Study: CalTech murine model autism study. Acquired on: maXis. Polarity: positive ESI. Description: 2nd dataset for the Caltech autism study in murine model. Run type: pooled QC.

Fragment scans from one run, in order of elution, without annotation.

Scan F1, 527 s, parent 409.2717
409.269 173
297.275 93
169.027 999
113.000 265
111.116 45
97.102 42

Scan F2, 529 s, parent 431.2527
431.252 999
429.388 50
429.331 58
429.234 74
428.386 59
413.380 36
337.277 64
247.248 53
191.104 37
187.036 40
169.026 122
137.058 44
135.110 38
109.101 59

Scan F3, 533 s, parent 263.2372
251.128 564
246.220 666
245.196 769
242.122 794
233.115 589
220.154 589
217.202 769
186.962 794
168.958 999
166.136 717
141.071 564
111.083 589
95.084 743
81.062 819

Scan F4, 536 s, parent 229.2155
229.219 999
208.917 57
206.260 79
190.960 54
177.167 68
172.115 97
171.142 72
140.123 104
107.069 68
103.055 122
89.061 150
85.106 104

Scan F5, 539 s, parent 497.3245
497.326 693
495.341 195
423.280 80
249.258 45
229.045 502
173.021 280
155.010 999
98.986 109
97.097 49

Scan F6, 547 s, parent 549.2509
549.250 999
533.335 52
522.261 34
521.251 134
493.259 50
462.200 36
448.227 61
433.198 73
421.236 41
420.228 36
406.227 32
267.065 39
219.177 59
131.071 300

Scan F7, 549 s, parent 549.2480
549.248 999
546.333 57
533.323 39
522.261 44
521.255 175
493.262 46
462.199 39
461.194 90
448.231 48
433.213 57
420.231 47
420.183 37
219.175 61
131.070 209

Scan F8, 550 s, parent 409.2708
409.273 110
407.255 53
393.361 69
387.263 55
279.035 45
221.229 57
217.200 57
170.032 64
169.027 999
145.130 73
113.001 185
109.103 43
97.102 144
85.103 50

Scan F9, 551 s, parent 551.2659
551.265 999
549.245 146
548.453 50
548.365 39
524.263 38
523.267 128
495.268 37
463.210 47
436.224 32
435.216 79
423.255 43
267.062 40
219.171 44
131.069 137

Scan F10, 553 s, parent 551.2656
551.267 999
549.476 92
549.248 34
548.470 144
524.275 56
523.270 172
495.272 47
463.212 67
435.217 48
421.236 39
421.205 33
270.277 71
219.174 92
131.070 91

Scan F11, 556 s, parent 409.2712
409.273 284
379.217 72
297.280 57
217.196 137
203.178 126
191.177 55
189.165 65
186.133 55
177.161 92
169.026 999
161.130 54
151.073 115
149.134 95
112.998 149

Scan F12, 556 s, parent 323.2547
323.253 999
321.316 79
321.246 165
321.177 82
320.746 82
307.250 86
306.282 92
301.153 92
300.162 109
294.282 79
292.265 518
290.687 105
149.026 158
127.032 119

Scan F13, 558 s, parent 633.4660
633.468 999
631.449 45
631.415 56
630.442 35
589.369 40
552.253 24
437.222 24
257.045 34
229.123 23
228.154 24
142.089 29
140.067 35
117.070 29
99.046 23

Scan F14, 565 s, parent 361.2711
361.271 999
359.261 30
343.162 25
339.248 25
339.218 28
336.223 29
322.203 23
317.201 104
245.120 27
217.140 35
195.175 25
169.052 29
163.076 38
89.059 33

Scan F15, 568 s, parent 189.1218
189.121 999
178.108 73
170.119 193
164.111 44
161.109 59
155.100 61
152.096 81
149.013 59
147.117 71
130.987 78
115.007 64
109.100 117

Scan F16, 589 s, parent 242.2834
242.286 999
239.145 32
233.140 21
232.169 97
221.082 34
190.962 47
187.212 36
153.003 64
149.006 49
85.100 60

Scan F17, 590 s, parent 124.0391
124.039 999
120.984 18

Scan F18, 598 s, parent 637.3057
637.303 999
635.404 67
582.241 75
581.237 472
581.172 61
581.063 50
539.546 55
525.175 100
394.096 65
393.091 189
337.023 249
205.136 43
147.117 80
122.131 52

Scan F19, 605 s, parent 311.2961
307.703 94
271.271 144
270.282 999
266.256 91
265.253 169
254.246 94
247.242 194
240.275 169
221.070 115
194.136 109
149.135 109
97.058 91
85.098 106
83.084 109

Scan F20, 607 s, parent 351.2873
351.286 999
349.279 295
333.268 48
331.288 46
312.711 56
292.237 48
265.282 70
263.119 42
217.070 52
179.141 143
145.995 42
123.081 50
93.054 42
76.910 78

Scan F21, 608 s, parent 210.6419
201.134 166
200.147 216
199.136 999
193.124 93
191.135 83
190.132 333
189.132 107
180.130 203
174.133 100
171.104 83
165.120 120
158.117 100
138.078 80
133.023 113

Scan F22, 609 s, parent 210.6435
209.097 101
208.142 251
200.142 195
199.134 999
198.136 105
190.127 251
180.125 509
171.109 90
156.117 109
153.007 112
149.015 168
147.114 105
128.988 97
83.081 161

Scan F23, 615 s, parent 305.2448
305.241 999
303.145 54
303.101 119
285.023 61
280.838 78
278.123 71
259.043 81
180.791 41
180.102 78
180.070 91
137.131 68
113.059 91
81.071 108

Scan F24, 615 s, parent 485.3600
485.361 999
483.344 548
483.276 27
482.374 23
482.327 25
140.067 37

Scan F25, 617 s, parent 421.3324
421.329 682
419.308 87
403.357 164
390.307 250
389.305 999
389.258 77
361.314 104
274.231 54
201.170 51
177.089 54
149.059 82
124.045 107
123.045 980
97.101 58

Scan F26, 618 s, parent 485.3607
485.360 953
483.347 999
483.290 59
482.364 73
481.709 46
343.150 42
328.225 58

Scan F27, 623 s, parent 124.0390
124.039 999
96.046 23

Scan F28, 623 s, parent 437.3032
437.301 280
435.344 43
435.291 105
339.224 67
325.304 46
249.261 47
187.034 46
170.030 77
169.025 999
168.997 47
137.122 53
125.137 55
112.999 174
97.100 58

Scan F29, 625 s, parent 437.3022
437.302 186
435.321 47
325.310 105
325.258 41
249.252 60
203.187 48
170.030 109
169.026 999
125.132 49
113.001 449
97.098 47

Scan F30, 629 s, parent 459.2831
459.286 999
457.369 128
457.346 109
457.270 91
457.244 85
441.369 85
417.373 69
390.283 75
337.132 73
165.090 381
165.065 87
164.082 83
161.136 111
149.131 77

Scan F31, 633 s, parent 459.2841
459.287 999
457.310 147
457.269 233
456.393 136
451.308 100
445.360 115
285.238 121
278.279 100
191.107 174
189.166 100
185.130 136
177.128 103
151.074 162
111.117 150

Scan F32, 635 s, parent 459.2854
459.285 999
457.330 79
457.269 89
441.331 89
436.748 81
399.378 97
329.190 76
313.265 92
285.267 81
251.220 84
231.174 76
203.176 113
163.082 105
134.983 110

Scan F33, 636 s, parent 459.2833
459.285 999
457.264 160
439.443 87
409.313 79
405.735 79
358.097 90
343.332 82
260.892 108
243.099 79
191.139 90
174.073 82
158.983 93
135.114 119
81.071 93

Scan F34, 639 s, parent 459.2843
459.282 999
457.336 125
457.268 221
438.333 74
308.942 70
298.259 247
195.058 79
184.895 70
174.132 108
169.026 122
161.135 77
135.114 154
134.985 70
125.098 98

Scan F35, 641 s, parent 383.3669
383.370 999
372.105 117
371.213 120
257.214 120
212.200 124
196.942 109
193.199 105
161.135 159
143.117 120
143.093 140
128.110 194
127.037 152
117.069 109
109.101 117

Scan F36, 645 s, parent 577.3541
577.350 999
575.477 98
575.364 65
574.479 50
574.420 56
474.362 51
395.364 109
307.131 42
219.061 47
163.808 47
154.072 43
124.039 42
123.117 48
87.039 43

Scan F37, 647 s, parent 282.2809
282.282 999
280.258 125
279.904 170
266.266 107
264.269 112
244.005 103
242.283 152
229.120 161
226.223 89
170.030 107
109.102 152
97.103 138
96.078 98
93.068 112

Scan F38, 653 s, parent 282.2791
282.282 999
261.010 77
258.151 127
250.189 106
243.880 63
242.038 106
241.081 77
240.881 70
240.269 127
233.907 95
192.022 95
123.119 67
115.960 116
83.086 88

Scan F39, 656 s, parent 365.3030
365.299 999
363.801 82
363.347 119
363.275 63
363.215 129
360.910 79
347.189 92
281.090 63
233.175 79
124.122 112
123.109 73
120.080 82
99.079 89
89.058 82

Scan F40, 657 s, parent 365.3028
365.299 999
363.286 153
363.199 194
348.255 201
335.231 201
327.262 146
325.126 146
280.068 146
263.046 153
243.138 243
218.157 236
134.999 187
129.087 229
80.948 194

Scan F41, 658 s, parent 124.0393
124.039 999
80.050 72

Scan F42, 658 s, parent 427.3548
409.343 319
399.241 319
398.238 330
384.740 350
381.283 340
329.250 319
315.261 443
175.111 371
171.029 330
167.068 999
165.130 299
149.132 371
109.054 309
91.047 371

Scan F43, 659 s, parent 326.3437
326.341 999
303.295 214
287.303 59
286.285 170
285.279 627
268.271 58
267.266 219
256.259 78
245.191 45
205.184 76
145.125 41
144.107 53
116.106 45
103.076 98

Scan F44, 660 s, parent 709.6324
524.507 43
368.321 188
367.319 999
366.306 68
365.304 265

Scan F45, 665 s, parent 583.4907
583.499 233
580.463 79
301.154 88
299.138 85
286.246 141
285.244 999
281.250 76
253.218 192
235.211 100
217.193 79
197.248 69
169.134 72
135.119 69
109.104 76

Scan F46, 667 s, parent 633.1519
633.150 999
373.105 210
372.099 118
371.113 124
359.028 75
356.073 121
355.065 81
301.063 64
299.064 70
287.006 94
286.012 64
285.016 89
224.060 102
87.044 283

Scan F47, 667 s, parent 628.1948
445.123 367
373.101 356
372.097 343
371.107 999
357.062 171
356.068 182
355.068 480
299.063 465
297.083 287
285.010 176
225.043 249
224.063 208
223.065 291
167.053 212

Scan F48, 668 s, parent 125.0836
116.967 999
107.060 717
78.037 743

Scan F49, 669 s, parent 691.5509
691.545 278
392.290 120
391.284 326
375.283 86
374.277 464
373.275 999
357.273 92
356.265 128
355.263 931
343.274 94
337.252 284
283.261 198
213.169 89
159.118 91

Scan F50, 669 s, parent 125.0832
125.081 999
118.965 276
115.964 228
106.035 152
102.957 304
84.042 266
80.046 285

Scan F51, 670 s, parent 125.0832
117.956 666
116.974 472
101.949 999

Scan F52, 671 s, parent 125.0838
115.963 999
106.032 510
94.943 723

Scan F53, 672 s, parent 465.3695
465.365 999
463.364 99
462.780 102
427.270 118
325.327 99
314.722 80
305.258 80
295.121 87
287.243 93
235.097 93
205.990 99
169.026 170
137.136 118
109.100 87

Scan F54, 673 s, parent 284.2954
284.293 999
282.270 88
282.129 105
268.260 92
261.885 122
243.889 101
238.975 92
238.871 201
235.887 92
234.114 97
214.210 92
213.880 105
153.128 118
125.094 92

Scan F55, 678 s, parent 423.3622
423.358 999
421.239 74
405.373 97
269.228 108
255.213 132
252.181 89
243.211 91
202.169 103
153.130 85
139.103 77
111.082 93
109.103 153
95.087 101
83.089 87

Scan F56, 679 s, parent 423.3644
423.360 999
255.209 187
219.177 101
217.193 184
213.163 116
203.179 193
191.184 136
187.149 184
159.116 163
137.134 130
125.131 113
123.119 101
119.086 110
81.069 101

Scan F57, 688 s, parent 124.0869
124.086 999
96.026 59

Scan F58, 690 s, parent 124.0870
124.085 999
96.045 84
85.081 108
80.912 185
80.050 126
79.042 66

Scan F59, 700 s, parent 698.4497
698.452 999
696.480 138
695.968 278
695.428 32
675.946 53
646.433 28
554.552 31
553.528 42
475.285 44
258.161 34
184.071 78
176.149 39
87.043 199
81.031 26

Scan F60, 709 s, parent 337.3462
337.350 999
299.315 81
277.216 73
270.217 61
267.269 134
260.320 64
230.872 105
221.082 70
213.103 96
188.980 64
176.093 73
170.187 75
123.117 116
109.098 75
